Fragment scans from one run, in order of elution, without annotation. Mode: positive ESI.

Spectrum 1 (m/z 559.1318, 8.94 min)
559.1307 / 1.000
225.0594 / 0.070
357.0660 / 0.070
223.0644 / 0.044
301.0582 / 0.042
299.0645 / 0.037
227.0369 / 0.028
287.0066 / 0.028
356.0710 / 0.028
285.0111 / 0.027
355.0706 / 0.024
358.0694 / 0.023
300.0645 / 0.023
224.0671 / 0.023
226.0441 / 0.018
286.0118 / 0.015
283.0461 / 0.013
73.0484 / 0.011
303.0602 / 0.011
302.0655 / 0.010
361.0258 / 0.009
281.0482 / 0.009
359.0653 / 0.009
207.0301 / 0.008

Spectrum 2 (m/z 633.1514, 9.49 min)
633.1501 / 1.000
357.0692 / 0.181
356.0715 / 0.113
355.0704 / 0.095
373.1037 / 0.062
287.0073 / 0.059
301.0588 / 0.059
223.0628 / 0.056
299.0649 / 0.053
371.1035 / 0.047
360.0295 / 0.046
281.0510 / 0.039
361.0344 / 0.039
227.0449 / 0.039
300.0659 / 0.037

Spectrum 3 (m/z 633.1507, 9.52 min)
633.1504 / 1.000
357.0694 / 0.129
355.0699 / 0.076
356.0706 / 0.072
223.0631 / 0.068
301.0602 / 0.056
299.0631 / 0.056
225.0593 / 0.049
287.0078 / 0.044
285.0096 / 0.038
300.0609 / 0.036
358.0686 / 0.035
361.0266 / 0.033
224.0649 / 0.031
373.0965 / 0.029
286.0105 / 0.023
359.0290 / 0.022
360.0302 / 0.020
371.1039 / 0.019
359.0650 / 0.016
302.0622 / 0.016
227.0408 / 0.016
266.9966 / 0.016
167.0560 / 0.015
374.0977 / 0.014
281.0524 / 0.013
375.0795 / 0.013
431.0870 / 0.013

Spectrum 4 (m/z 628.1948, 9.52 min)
355.0707 / 1.000
223.0638 / 0.522
299.0619 / 0.462
285.0106 / 0.385
356.0712 / 0.344
359.0289 / 0.245
357.0684 / 0.197
225.0435 / 0.195
371.1024 / 0.195
300.0629 / 0.135
224.0650 / 0.126
281.0505 / 0.102
301.0586 / 0.083
286.0112 / 0.081
372.1031 / 0.078
429.0894 / 0.076
297.0800 / 0.072
360.0313 / 0.063
266.9990 / 0.062
373.0928 / 0.060
167.0553 / 0.059
149.0449 / 0.057
361.0262 / 0.055
287.0070 / 0.054
341.0161 / 0.053
430.0867 / 0.050
73.0471 / 0.047
303.0184 / 0.035

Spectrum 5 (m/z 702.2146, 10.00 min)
355.0706 / 1.000
223.0634 / 0.577
299.0618 / 0.568
359.0284 / 0.527
356.0710 / 0.457
371.1011 / 0.331
285.0081 / 0.247
225.0434 / 0.245
429.0863 / 0.197
360.0300 / 0.195
300.0627 / 0.176
357.0694 / 0.167
297.0858 / 0.143
224.0654 / 0.127
430.0873 / 0.105
281.0504 / 0.103
167.0548 / 0.102
372.1040 / 0.094
431.0933 / 0.091
373.0907 / 0.089
301.0607 / 0.084
341.0174 / 0.077
445.1185 / 0.074
286.0112 / 0.063
149.0423 / 0.062
361.0286 / 0.059
358.0700 / 0.047
91.0571 / 0.047

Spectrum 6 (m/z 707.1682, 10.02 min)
707.1691 / 1.000
357.0689 / 0.058
355.0704 / 0.050
223.0627 / 0.039
356.0725 / 0.037
361.0259 / 0.034
299.0610 / 0.030
301.0620 / 0.028
300.0631 / 0.027
285.0103 / 0.026
359.0310 / 0.025
287.0074 / 0.025
360.0276 / 0.021
373.0993 / 0.020
225.0412 / 0.017
358.0669 / 0.016
225.0591 / 0.015
224.0655 / 0.015
431.0876 / 0.015
167.0555 / 0.011
226.0461 / 0.010
371.1021 / 0.010
281.0522 / 0.010
362.0273 / 0.010
359.0682 / 0.010
227.0403 / 0.009
372.1076 / 0.009
429.0872 / 0.009

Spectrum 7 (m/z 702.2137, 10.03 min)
355.0697 / 1.000
299.0629 / 0.495
359.0291 / 0.459
223.0640 / 0.379
285.0102 / 0.341
356.0697 / 0.337
371.1013 / 0.267
429.0899 / 0.218
225.0435 / 0.197
357.0700 / 0.197
300.0614 / 0.170
360.0294 / 0.156
167.0558 / 0.137
224.0641 / 0.137
297.0811 / 0.107
281.0524 / 0.103
430.0888 / 0.088
373.0834 / 0.087
301.0620 / 0.075
341.0178 / 0.073
361.0257 / 0.073
286.0105 / 0.073
431.0864 / 0.069
149.0433 / 0.069
358.0712 / 0.065
372.1033 / 0.060
73.0486 / 0.054
267.0023 / 0.054

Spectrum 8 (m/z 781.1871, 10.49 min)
781.1882 / 1.000
184.0735 / 0.407
355.0718 / 0.128
357.0686 / 0.080
356.0723 / 0.055
299.0633 / 0.051
361.0289 / 0.048
300.0637 / 0.043
223.0648 / 0.037
285.0103 / 0.032
301.0622 / 0.031
360.0324 / 0.030
358.0714 / 0.029
373.1011 / 0.029
359.0289 / 0.027
431.0876 / 0.027
167.0560 / 0.024
149.0445 / 0.023
225.0432 / 0.021
146.9816 / 0.020
371.1003 / 0.019
224.0661 / 0.018
599.5049 / 0.017
372.1017 / 0.017
430.0945 / 0.016
298.0872 / 0.014
286.0111 / 0.013
287.0057 / 0.013

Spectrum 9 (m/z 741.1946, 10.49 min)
299.0619 / 1.000
359.0286 / 0.569
167.0555 / 0.312
415.0359 / 0.306
300.0601 / 0.301
239.0940 / 0.279
225.0432 / 0.241
149.0450 / 0.236
355.0703 / 0.201
281.0515 / 0.190
360.0311 / 0.183
301.0575 / 0.129
344.9759 / 0.119
341.0189 / 0.114
361.0268 / 0.113
416.0400 / 0.101
429.0894 / 0.101
285.0105 / 0.092
221.0852 / 0.089
147.0650 / 0.080
356.0712 / 0.076
430.0941 / 0.065
343.0010 / 0.065
417.0326 / 0.063
342.0156 / 0.062
503.1095 / 0.054
282.0547 / 0.052
226.0414 / 0.052

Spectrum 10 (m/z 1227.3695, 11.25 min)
1227.3610 / 1.000
309.2797 / 0.393
310.2858 / 0.129
307.2615 / 0.119
283.2631 / 0.053
1224.3820 / 0.028
1225.3904 / 0.027

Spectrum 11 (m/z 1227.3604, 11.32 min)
1227.3606 / 1.000
309.2787 / 0.408
310.2831 / 0.075
307.2637 / 0.074
1224.8873 / 0.039
1225.3765 / 0.039
265.2515 / 0.027
308.2667 / 0.025

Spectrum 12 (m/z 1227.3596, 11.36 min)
1227.3605 / 1.000
309.2798 / 0.313
310.2867 / 0.115
307.2621 / 0.100
1225.3862 / 0.035
1224.8953 / 0.020
265.2491 / 0.020
1224.3761 / 0.020

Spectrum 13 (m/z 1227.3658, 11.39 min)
1227.3622 / 1.000
309.2796 / 0.361
310.2831 / 0.098
307.2657 / 0.065
1224.3669 / 0.038
1225.3768 / 0.038
1224.8599 / 0.034
135.1156 / 0.020
1223.8553 / 0.019

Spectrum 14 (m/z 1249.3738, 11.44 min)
1249.3724 / 1.000
309.2797 / 0.304
307.2642 / 0.071
310.2822 / 0.052
1247.3842 / 0.027
1246.9032 / 0.025
311.2878 / 0.024

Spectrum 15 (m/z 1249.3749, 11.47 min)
1249.3729 / 1.000
309.2798 / 0.293
307.2670 / 0.095
310.2821 / 0.090
1246.8885 / 0.040
1247.3921 / 0.026

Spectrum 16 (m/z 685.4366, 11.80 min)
685.4363 / 1.000

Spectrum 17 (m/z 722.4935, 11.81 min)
685.4372 / 1.000
686.4392 / 0.287
551.3256 / 0.127
607.3918 / 0.115
495.2686 / 0.074
663.4517 / 0.070
552.3344 / 0.059
664.4596 / 0.034
608.4019 / 0.033
496.2689 / 0.030
665.4658 / 0.013
439.2104 / 0.012
703.4481 / 0.012
687.4304 / 0.010

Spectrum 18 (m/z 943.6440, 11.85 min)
943.6415 / 1.000
309.2815 / 0.508
310.2847 / 0.165
941.6454 / 0.120
940.9743 / 0.118
941.3087 / 0.092

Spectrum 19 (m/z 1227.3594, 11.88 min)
1227.3621 / 1.000
309.2791 / 0.141
310.2834 / 0.048
1224.8745 / 0.028
307.2642 / 0.023
1224.3907 / 0.022
1225.3735 / 0.012
265.2530 / 0.010
1223.3866 / 0.009
308.2655 / 0.009

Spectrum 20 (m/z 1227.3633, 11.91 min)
1227.3613 / 1.000
309.2801 / 0.125
307.2579 / 0.041
1224.3695 / 0.022
1224.8896 / 0.020
1225.3875 / 0.018
1225.8560 / 0.018
311.2874 / 0.015
310.2837 / 0.014
265.2521 / 0.010
1223.3698 / 0.010
1223.8685 / 0.009
944.3048 / 0.008
308.2641 / 0.008

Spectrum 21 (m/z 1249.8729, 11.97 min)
1249.8766 / 1.000
309.2796 / 0.175
310.2822 / 0.065
307.2642 / 0.038
308.2645 / 0.026
1247.8873 / 0.026
1246.8866 / 0.021
1247.4059 / 0.019
1246.3990 / 0.018

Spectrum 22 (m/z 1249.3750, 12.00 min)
1249.3763 / 1.000
309.2811 / 0.171
310.2815 / 0.049
307.2630 / 0.043
958.6492 / 0.023
1247.3793 / 0.021
308.2686 / 0.018
1246.3832 / 0.018

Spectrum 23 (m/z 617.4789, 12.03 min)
559.5190 / 1.000
560.5198 / 0.323
540.0131 / 0.242
558.0180 / 0.189
615.5778 / 0.153
393.9680 / 0.094
477.9925 / 0.090
561.5375 / 0.077

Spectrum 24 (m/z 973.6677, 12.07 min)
973.6636 / 1.000
309.2821 / 0.214
310.2808 / 0.046

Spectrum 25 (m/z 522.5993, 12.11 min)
522.5973 / 1.000

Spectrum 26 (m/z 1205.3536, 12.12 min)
1205.3536 / 1.000
1201.8517 / 0.303
1202.3492 / 0.203
309.2810 / 0.176
1201.3473 / 0.173
1202.8589 / 0.069
1200.8557 / 0.057
307.2662 / 0.056
1203.3478 / 0.053
310.2815 / 0.041

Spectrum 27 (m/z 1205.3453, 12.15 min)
1205.3488 / 1.000
1201.8513 / 0.275
1201.3477 / 0.199
1202.3601 / 0.171
309.2793 / 0.116
1202.8398 / 0.086
307.2619 / 0.054
1203.3575 / 0.053
1203.8359 / 0.036
1200.8473 / 0.032
308.2725 / 0.031
310.2830 / 0.026

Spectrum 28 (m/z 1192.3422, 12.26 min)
1192.3413 / 1.000
283.2617 / 0.092
1188.8378 / 0.089
309.2813 / 0.087
1190.3373 / 0.071
1188.3420 / 0.055
1189.3474 / 0.042

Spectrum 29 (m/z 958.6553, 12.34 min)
958.6566 / 1.000
309.2777 / 0.126
310.2851 / 0.031
603.5395 / 0.024
121.1003 / 0.023
902.7386 / 0.021
901.7236 / 0.021

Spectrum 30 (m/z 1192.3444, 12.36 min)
1192.3403 / 1.000
309.2789 / 0.096
1189.8530 / 0.060
1189.3413 / 0.041
283.2630 / 0.036
1188.8403 / 0.036
1188.3191 / 0.032

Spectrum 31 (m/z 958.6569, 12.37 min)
958.6559 / 1.000
309.2795 / 0.144
310.2816 / 0.032
901.7211 / 0.027
935.3079 / 0.023

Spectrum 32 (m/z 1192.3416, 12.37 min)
1192.3406 / 1.000
309.2808 / 0.131
1189.3320 / 0.069
307.2680 / 0.050
310.2864 / 0.045
1188.3369 / 0.041
1190.7611 / 0.034

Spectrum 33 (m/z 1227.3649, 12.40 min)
1227.3640 / 1.000
309.2797 / 0.122
307.2628 / 0.038
310.2851 / 0.025
1224.3740 / 0.018
1224.8884 / 0.018
1225.3779 / 0.018
308.2686 / 0.011
1223.8322 / 0.010
935.3118 / 0.008
935.9737 / 0.006
1225.8188 / 0.006

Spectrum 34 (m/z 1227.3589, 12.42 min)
1227.3617 / 1.000
309.2792 / 0.119
310.2827 / 0.039
307.2642 / 0.028
1224.8756 / 0.016
1224.3811 / 0.016
1225.3682 / 0.013
265.2515 / 0.007
935.3123 / 0.007
935.6446 / 0.007
1225.8271 / 0.007
569.3933 / 0.006

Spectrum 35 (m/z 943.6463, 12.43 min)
943.6442 / 1.000
309.2804 / 0.224
310.2828 / 0.062

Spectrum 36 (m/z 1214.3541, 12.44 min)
1214.3556 / 1.000
309.2785 / 0.161
283.2672 / 0.048
1211.8677 / 0.040
1212.8309 / 0.036
1144.3114 / 0.033
1211.3805 / 0.033

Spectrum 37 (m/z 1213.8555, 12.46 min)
1213.8528 / 1.000
309.2773 / 0.224
283.2679 / 0.105
310.2850 / 0.072
1211.8751 / 0.054

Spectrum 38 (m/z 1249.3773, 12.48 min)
1249.3772 / 1.000
309.2812 / 0.144
1246.9111 / 0.024
310.2833 / 0.023
307.2603 / 0.022
1247.3950 / 0.019
958.6507 / 0.017
958.9872 / 0.014
958.3218 / 0.012
959.3242 / 0.012
1246.3835 / 0.009

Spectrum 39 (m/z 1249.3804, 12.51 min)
1249.3739 / 1.000
309.2805 / 0.127
307.2627 / 0.032
310.2805 / 0.022
1246.8954 / 0.020
958.3153 / 0.019
958.6650 / 0.018
959.3241 / 0.014
958.9859 / 0.014
1247.4015 / 0.012
1246.4011 / 0.011
701.4789 / 0.010
308.2730 / 0.009
831.5516 / 0.009

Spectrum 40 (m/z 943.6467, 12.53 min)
943.6469 / 1.000
309.2805 / 0.248
941.6493 / 0.071
310.2817 / 0.057
121.0954 / 0.039

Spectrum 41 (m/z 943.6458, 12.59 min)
943.6468 / 1.000
309.2809 / 0.142
941.6488 / 0.057
310.2820 / 0.037
940.9768 / 0.030

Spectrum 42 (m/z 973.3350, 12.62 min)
973.3292 / 1.000
309.2794 / 0.128
901.7204 / 0.080
310.2769 / 0.050

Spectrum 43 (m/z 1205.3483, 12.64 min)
1205.3508 / 1.000
1202.3550 / 0.200
1201.8508 / 0.157
1201.3506 / 0.152
309.2785 / 0.142
1202.8442 / 0.075
307.2646 / 0.043
1203.3712 / 0.031
1200.8428 / 0.031

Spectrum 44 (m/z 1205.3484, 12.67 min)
1205.3484 / 1.000
1201.8424 / 0.229
1201.3507 / 0.165
309.2800 / 0.163
1202.3468 / 0.147
307.2617 / 0.056
1202.8442 / 0.049
1203.3711 / 0.046
310.2832 / 0.040
1200.8423 / 0.021

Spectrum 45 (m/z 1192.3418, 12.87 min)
1192.3424 / 1.000
309.2786 / 0.092
1188.8127 / 0.039
1189.8615 / 0.034
283.2583 / 0.031
1190.3644 / 0.028

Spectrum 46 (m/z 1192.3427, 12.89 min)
1192.3385 / 1.000
309.2783 / 0.106
1188.3361 / 0.054
284.2647 / 0.052
1189.3508 / 0.040
307.2608 / 0.036
283.2607 / 0.033
1188.8356 / 0.031
1190.8333 / 0.031
1189.8433 / 0.027

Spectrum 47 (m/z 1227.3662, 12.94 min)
1227.3635 / 1.000
309.2800 / 0.112
310.2836 / 0.034
307.2637 / 0.025
1225.3597 / 0.010
1224.3762 / 0.009
1223.8495 / 0.009
1224.8864 / 0.009
1224.8206 / 0.008

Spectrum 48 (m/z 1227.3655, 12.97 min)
1227.3649 / 1.000
309.2792 / 0.121
307.2640 / 0.025
310.2824 / 0.017
1224.8781 / 0.014
1224.3895 / 0.010
1225.3529 / 0.009
263.2349 / 0.007
265.2540 / 0.007
308.2677 / 0.007
1225.2911 / 0.007

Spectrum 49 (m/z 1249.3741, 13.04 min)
1249.3795 / 1.000
309.2801 / 0.122
307.2621 / 0.035
958.9785 / 0.020

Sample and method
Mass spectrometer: maXis
Method: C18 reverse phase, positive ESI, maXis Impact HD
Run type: blank
Data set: GFOP - Food - Italy - Italy plate2
MassIVE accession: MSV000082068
